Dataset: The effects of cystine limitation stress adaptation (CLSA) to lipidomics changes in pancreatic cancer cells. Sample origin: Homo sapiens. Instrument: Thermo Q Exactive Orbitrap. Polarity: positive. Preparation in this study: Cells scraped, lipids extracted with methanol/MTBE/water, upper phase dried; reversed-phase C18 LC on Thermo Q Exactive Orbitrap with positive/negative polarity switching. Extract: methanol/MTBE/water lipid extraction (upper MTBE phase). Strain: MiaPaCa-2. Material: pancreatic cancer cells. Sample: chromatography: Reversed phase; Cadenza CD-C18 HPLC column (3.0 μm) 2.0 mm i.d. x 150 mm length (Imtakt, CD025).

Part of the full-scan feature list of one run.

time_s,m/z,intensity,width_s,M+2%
815,526.2860,5.6e5,15,-
815,324.2017,5.2e5,39,-
815,459.2201,5.2e5,17,-
815,199.2169,5.0e5,64,-
815,307.1944,4.7e5,24,-
815,419.2385,4.3e5,36,-
815,188.1645,4.3e5,22,-
818,411.4308,5.2e6,11,-
818,534.4519,3.7e6,38,-
818,383.3997,2.0e6,11,-
818,596.5096,1.9e6,11,-
818,406.2435,1.7e6,168,-
818,226.9514,6.2e5,13,-
818,424.2905,5.4e5,22,-
818,213.1122,5.3e5,28,-
818,241.2638,5.2e5,19,-
818,402.3576,4.9e5,7,-
818,816.5747,4.6e5,25,-
818,437.2577,4.5e5,26,-
818,192.1747,4.3e5,43,-
818,406.2072,4.1e5,57,-
818,393.2316,3.9e5,39,-
821,478.3011,1.5e6,319,-
821,460.2905,1.2e6,315,-
821,404.3005,1.1e6,176,-
821,552.3379,6.3e5,20,-
821,538.3584,5.1e5,27,-
823,774.5639,9.4e5,12,-
823,578.3535,4.4e5,41,-
823,220.1179,4.1e5,33,-
825,447.3145,8.7e5,176,-
825,358.2951,4.4e5,13,-
825,568.3327,3.5e5,31,-
825,486.3064,3.4e5,28,-
828,552.4836,1.6e6,9,-
828,435.2785,8.9e5,216,-
828,393.2675,7.3e5,68,-
830,420.2590,2.9e6,324,-
830,300.2167,5.8e5,108,-
830,378.2850,4.0e5,68,-
832,419.2835,1.5e6,262,-
832,302.2324,1.4e6,324,-
832,209.2011,1.0e6,250,-
832,592.3692,4.5e5,164,-
832,258.2064,4.2e5,33,-
832,270.2064,4.1e5,17,-
832,564.3742,3.9e5,72,-
832,258.1700,3.9e5,22,-
832,475.3097,3.8e5,26,-
832,294.1916,3.5e5,80,-
832,442.3162,3.5e5,81,-
834,392.2642,2.7e6,315,-
834,304.2481,6.5e5,55,-
834,306.2275,5.8e5,33,-
834,345.2465,4.8e5,42,-
834,155.1066,4.7e5,22,-
834,622.3792,3.5e5,93,-
837,508.4572,2.0e6,11,-
837,364.2691,1.0e6,118,-
837,610.3794,6.7e5,13,-
837,181.1223,4.5e5,65,-
837,179.1067,4.3e5,12,-
837,438.3062,4.2e5,24,-
837,461.3303,3.7e5,19,-
837,234.1699,3.4e5,24,-
839,606.4495,6.7e5,10,-
839,478.3376,5.7e5,60,-
839,560.3792,3.9e5,38,-
843,441.4779,5.1e6,10,-
843,427.4622,3.2e6,10,-
843,413.4464,1.4e6,10,-
843,399.4309,1.4e6,10,-
843,504.3532,1.1e6,317,-
843,277.1797,6.3e5,104,-
843,178.1590,4.9e5,73,-
843,520.3119,4.5e5,73,-
843,288.2534,4.4e5,46,-
843,318.1547,3.8e5,48,-
845,762.5279,2.8e6,12,16
845,264.1441,4.7e5,84,-
845,186.1126,3.4e5,31,-
847,430.2797,9.6e5,163,-
847,152.0706,5.4e5,41,-
847,795.4378,4.8e5,11,-
847,711.3441,4.6e5,11,-
847,409.2262,3.5e5,16,-
848,316.2117,1.6e6,319,-
848,536.3430,1.6e6,118,-
848,464.4311,1.5e6,11,-
848,774.5644,7.3e5,19,-
848,392.3005,6.1e5,22,-
848,521.3516,5.6e5,50,-
848,442.2799,3.9e5,19,-
848,237.1696,3.9e5,25,-
848,538.3223,3.8e5,33,-
848,280.1626,3.4e5,36,-
851,432.2955,2.8e6,319,-
851,420.2959,2.2e6,314,-
851,422.2750,1.5e6,317,-
851,272.1853,6.9e5,176,-
851,289.2203,4.7e5,53,-
851,406.3163,4.1e5,17,-
854,762.5637,1.3e6,13,-
854,374.2899,1.2e6,319,-
854,379.2520,6.6e5,27,-
854,507.3361,4.3e5,53,-
854,241.2637,4.0e5,33,-
856,722.5331,1.3e6,10,-
856,361.2413,7.9e5,54,-
856,510.3274,3.6e5,28,-
856,393.2313,3.6e5,31,-
859,142.1591,5.2e5,30,-
859,184.2061,4.9e5,52,-
859,496.3117,4.0e5,44,-
861,564.4022,1.1e6,11,-
861,792.5746,1.1e6,22,-
861,564.4986,9.4e5,11,-
861,748.5484,7.8e5,14,-
861,507.4240,5.3e5,25,-
861,479.3044,4.2e5,23,-
861,437.2941,4.0e5,53,-
865,818.5906,1.1e6,19,-
865,211.1328,4.7e5,59,-
865,171.1573,4.4e5,36,-
865,463.3781,3.6e5,11,-
867,330.2635,9.2e5,174,-
867,182.1903,5.9e5,160,-
867,290.2325,5.7e5,39,-
867,578.3895,4.7e5,27,-
867,508.2754,3.7e5,24,-
867,299.1486,3.4e5,28,-
870,568.4573,4.3e6,11,-
870,156.1746,7.0e5,187,-
870,333.2464,5.0e5,71,-
870,750.5621,4.4e5,17,-
870,239.1277,3.4e5,40,-
873,158.1903,5.3e6,376,-
873,776.5791,5.1e5,16,-
873,192.1747,4.0e5,44,-
875,153.1386,2.8e6,227,-
875,673.5279,1.7e6,12,-
875,474.3062,9.9e5,317,-
875,332.2794,5.4e5,75,-
875,376.3785,5.2e5,10,-
878,486.3424,4.0e5,34,-
878,172.1696,3.6e5,16,-
878,229.1433,3.4e5,34,-
880,567.4885,2.5e6,10,-
880,466.3679,1.8e6,10,-
880,553.4730,1.3e6,10,-
880,276.1805,8.8e5,259,-
880,185.2013,4.3e5,49,-
880,196.1696,4.2e5,23,-
880,590.3532,3.6e5,29,-
882,524.3308,2.6e6,11,-
882,764.5435,1.8e6,8,-
882,480.4049,7.9e5,11,-
882,564.4986,7.1e5,15,-
882,562.3580,6.4e5,31,-
882,199.1885,6.4e5,164,-
882,676.4906,5.7e5,20,-
882,800.5783,5.4e5,24,-
882,248.1856,3.4e5,46,-
886,852.5540,1.1e6,8,-
886,774.5633,5.2e5,23,-
886,201.1121,3.4e5,23,-
888,226.2164,1.1e6,285,-
888,790.5585,8.2e5,11,-
891,342.2635,6.2e5,28,-
891,436.3417,4.4e5,28,-
891,319.2307,4.3e5,69,-
891,234.1698,3.9e5,29,-
891,510.3267,3.6e5,24,-
891,393.2313,3.4e5,13,-
893,534.3275,7.3e5,137,-
896,528.4982,3.4e6,13,-
896,180.1382,7.5e5,289,-
896,702.5062,5.9e5,13,-
896,294.1914,3.4e5,31,-
899,792.5741,3.4e6,11,17
899,444.4043,2.5e6,13,-
899,818.5896,1.6e6,29,-
899,327.1411,3.7e5,24,-
901,168.1745,5.9e5,46,-
901,264.1801,5.5e5,15,-
901,423.2776,3.9e5,24,-
901,186.2129,3.7e5,64,-
901,522.3631,3.5e5,50,-
901,326.2322,3.4e5,76,-
901,502.3010,3.4e5,33,-
904,506.4564,4.0e6,8,-
904,520.4718,2.8e6,13,-
904,153.1384,2.8e6,17,-
904,145.1779,1.1e6,154,-
904,271.1538,4.8e5,67,-
904,580.3688,4.0e5,21,-
904,359.2618,3.8e5,26,-
904,262.2009,3.7e5,26,-
904,213.1483,3.7e5,24,-
904,321.2098,3.6e5,77,-
